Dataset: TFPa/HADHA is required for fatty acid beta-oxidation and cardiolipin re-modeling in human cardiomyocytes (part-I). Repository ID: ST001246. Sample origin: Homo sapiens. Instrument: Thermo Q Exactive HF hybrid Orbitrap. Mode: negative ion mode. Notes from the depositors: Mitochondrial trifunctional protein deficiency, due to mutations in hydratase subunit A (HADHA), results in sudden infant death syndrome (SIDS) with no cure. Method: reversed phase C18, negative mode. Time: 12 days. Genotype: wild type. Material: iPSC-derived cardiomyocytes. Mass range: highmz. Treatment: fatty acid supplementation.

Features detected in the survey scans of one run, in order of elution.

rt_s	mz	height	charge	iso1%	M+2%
362	1407.9754	1.9e4	1	103	56
362	1587.1018	4.2e4	-	-	-
362	1740.1638	1.8e4	1	96	-
362	1279.9976	1.8e4	-	-	-
362	1626.1580	3.0e4	-	-	-
363	1779.2103	2.0e4	1	62	-
363	1718.2381	9.6e4	1	53	-
363	1625.1436	4.2e4	-	-	-
363	1502.1545	3.5e4	1	106	59
363	1611.1997	1.3e5	1	70	40
363	1704.2245	1.1e5	1	53	-
363	1639.1709	9.4e4	1	70	38
363	1586.1037	3.0e4	-	-	-
363	1792.2158	1.9e4	-	-	-
363	1648.2427	5.2e4	-	-	-
363	1688.2044	4.9e4	1	91	-
363	1669.2648	3.5e4	1	55	-
363	1668.2620	2.0e4	-	-	-
363	1778.2013	2.0e4	-	-	-
363	1627.1695	1.9e4	-	-	-
363	1721.2045	1.8e4	-	-	-
364	1784.2258	2.2e4	1	108	-
364	1649.2411	1.9e4	-	-	-
364	1628.1854	1.9e4	-	-	-
364	1646.2362	9.6e4	1	96	-
364	1269.0821	6.7e4	1	95	37
364	1706.2203	2.1e4	-	-	-
364	1694.1821	2.0e4	1	82	-
364	1607.2148	1.9e4	-	-	-
364	1742.2616	1.8e4	1	103	-
364	1510.1625	3.7e4	-	-	-
364	1729.2413	2.4e4	-	-	-
365	1574.1343	7.2e4	1	85	71
365	1510.0792	5.8e4	1	107	-
365	1536.0931	4.4e4	1	116	-
365	1728.2417	2.3e4	-	-	-
365	1210.8051	3.5e4	1	77	33
365	1656.1274	2.2e4	1	94	49
365	1470.0892	6.1e4	-	-	-
365	1529.2054	5.7e4	1	89	39
365	1480.1296	3.3e4	1	85	-
365	1670.1491	2.4e4	1	71	56
365	1484.1069	1.9e4	1	94	-
365	1277.8455	1.9e4	-	-	-
365	1569.1274	1.8e4	1	116	-
366	1446.0922	5.2e4	1	86	69
366	1468.0777	2.0e4	1	111	-
366	1516.1734	8.7e4	-	-	-
366	1535.1803	5.9e4	-	-	-
366	1471.0924	5.6e4	-	-	-
366	1542.0715	3.6e4	1	80	-
366	1518.1768	3.5e4	1	23	-
366	1365.0774	2.8e4	1	91	-
366	1871.3331	2.5e4	1	57	18
366	1545.0460	2.4e4	-	-	-
366	1492.0777	1.9e4	1	89	-
367	1518.0858	4.8e4	1	108	-
367	1586.1354	3.5e4	1	81	-
367	1870.3298	1.9e4	-	-	-
367	1614.1698	7.7e4	1	97	54
367	1622.1715	3.4e4	1	116	107
367	1598.1694	3.4e4	1	100	98
367	1633.2173	1.8e4	-	-	-
367	1617.1548	3.3e4	1	69	36
367	1568.0868	3.1e4	1	90	98
367	1648.1909	2.7e4	-	-	-
367	1479.1849	2.7e4	1	57	-
367	1481.9068	2.6e4	1	71	38
367	1577.0872	2.3e4	-	-	-
367	1478.1165	1.9e4	-	-	-
367	1434.0893	1.9e4	1	86	44
368	1342.1046	2.6e4	1	95	-
368	1563.2291	2.0e4	-	-	-
368	1544.0987	3.5e4	1	74	-
368	1550.1950	2.9e4	1	113	47
368	1578.0689	2.7e4	1	119	-
368	1552.0998	1.9e4	1	70	-
368	1542.1768	1.2e5	1	68	25
368	1528.1142	9.9e4	-	-	-
368	1530.1211	6.9e4	1	70	-
368	1591.1764	6.8e4	-	-	-
368	1509.1365	5.5e4	-	-	-
368	1640.1882	3.6e4	1	97	56
368	1604.0943	3.2e4	-	-	-
368	1612.1574	2.9e4	1	103	-
368	1576.0884	2.6e4	-	-	-
368	1649.1934	2.4e4	1	79	54
369	1505.2097	5.6e4	-	-	-
369	1555.2181	4.1e4	1	108	-
369	1575.1982	3.6e4	-	-	-
369	1570.2086	3.5e4	1	33	-
369	1577.2083	2.2e4	-	-	-
369	1513.1899	2.0e4	-	-	-
369	1575.0803	1.8e4	-	-	-
369	1502.1283	9.2e4	1	25	-
370	1280.0876	2.0e4	1	66	54
370	1576.2007	3.3e4	-	-	-
370	1588.0805	7.7e4	1	103	-
370	1460.1070	6.9e4	1	90	48
370	1489.8934	3.8e4	1	90	-
370	1671.0891	2.8e4	-	-	-
371	1502.1907	1.3e5	1	42	-
371	1336.1030	1.1e5	1	88	36
371	1529.1148	9.8e4	-	-	-
371	1344.1185	9.3e4	1	92	40
371	1509.1866	8.8e4	1	44	12
371	1594.0989	8.3e4	1	89	94
371	1294.1039	4.7e4	1	98	58
371	1585.2047	4.3e4	1	40	-
371	1602.0999	4.0e4	1	109	-
371	1504.1151	3.8e4	-	-	-
371	1490.3398	3.7e4	1	93	-
371	1580.0827	3.7e4	1	98	60
371	1593.1979	3.4e4	1	50	-
371	1399.0935	3.3e4	1	88	39
371	1479.9845	2.8e4	-	-	-
371	1617.1840	2.7e4	-	-	-
371	1510.1136	2.5e4	1	92	-
371	1391.0922	7.9e4	1	88	55
371	1360.1127	2.1e4	-	-	-
371	1243.8704	1.8e4	1	111	-
371	1590.0791	2.0e4	-	-	-
371	1329.8545	1.9e4	-	-	-
371	1537.1195	1.7e4	-	-	-
372	1670.0900	2.2e4	-	-	-
372	1620.1132	2.1e4	1	117	-
372	1542.1417	1.3e5	1	33	13
372	1477.8764	8.1e4	1	87	42
372	1557.2292	2.4e4	-	-	-
372	1622.1042	2.4e4	1	92	-
372	1620.1291	2.2e4	1	115	-
372	1570.0524	2.2e4	1	108	-
372	1535.0977	1.9e4	-	-	-
372	1433.8216	1.8e4	1	63	-
372	1496.8367	1.7e4	-	-	-
373	1417.8557	1.4e5	-	-	-
373	1404.8436	7.1e4	1	37	-
373	1592.1870	6.0e4	-	-	-
373	1562.1133	5.6e4	1	94	-
373	1358.8460	5.2e4	-	-	-
373	1313.8481	5.0e4	1	26	-
373	1598.0761	4.1e4	1	35	-
373	1552.1440	3.9e4	-	-	-
373	1505.1237	2.9e4	-	-	-
373	1629.1181	2.8e4	-	-	-
373	1545.2311	2.4e4	-	-	-
373	1420.8585	2.3e4	1	59	-
373	1607.0838	2.2e4	-	-	-
373	1385.8674	2.1e4	1	21	-
373	1578.0675	2.1e4	-	-	-
373	1636.1222	1.7e4	-	-	-
373	1440.8366	1.8e4	-	-	-
373	1449.8457	4.7e4	1	91	-
373	1332.8198	1.8e4	-	-	-
373	1418.8583	9.3e4	1	49	-
373	1377.8248	7.5e4	1	63	33
373	1403.8396	7.3e4	-	-	-
373	1451.8600	6.2e4	1	81	-
373	1588.1215	5.1e4	-	-	-
373	1453.8366	4.4e4	1	93	85
373	1543.2208	3.5e4	1	125	-
373	1423.8269	3.4e4	1	72	55
373	1394.8175	2.4e4	-	-	-
373	1630.1060	2.4e4	-	-	-
373	1628.1132	2.2e4	-	-	-
373	1495.8329	2.2e4	-	-	-
373	1466.8666	1.8e4	-	-	-
373	1359.8462	1.8e4	-	-	-
374	1391.8397	1.0e5	1	66	27
374	1437.8458	9.7e4	1	80	37
374	1554.1244	5.2e4	1	90	-
374	1575.2473	5.1e4	1	108	92
374	1564.1248	4.7e4	1	56	-
374	1605.0871	3.4e4	1	99	-
374	1553.2193	3.2e4	1	33	-
374	1583.2511	2.8e4	-	-	-
374	1367.7938	2.7e4	-	-	-
374	1601.1634	2.6e4	-	-	-
374	1632.1057	2.5e4	-	-	-
374	1427.8180	3.1e4	1	76	64
374	1331.8162	2.4e4	-	-	-
374	1578.2431	2.9e4	1	68	-
374	1211.7501	2.5e4	1	72	-
374	1602.2634	2.3e4	-	-	-
375	1552.2184	2.4e4	-	-	-
375	1601.2673	2.0e4	-	-	-
375	1584.2494	1.9e4	-	-	-
376	1362.8725	2.2e4	1	57	-
377	1631.1035	2.6e4	-	-	-
377	1361.8690	2.5e4	-	-	-
377	1590.1005	2.0e4	1	95	-
377	1609.2652	7.7e4	1	102	53
377	1681.1015	1.7e4	-	-	-
377	1602.2242	7.2e4	1	108	56
377	1586.2421	6.5e4	1	104	58
377	1557.1369	6.5e4	-	-	-
377	1606.1661	2.1e4	1	95	-
378	1597.1314	6.9e4	1	82	-
378	1647.1639	1.8e4	-	-	-
378	1370.1322	1.7e4	-	-	-
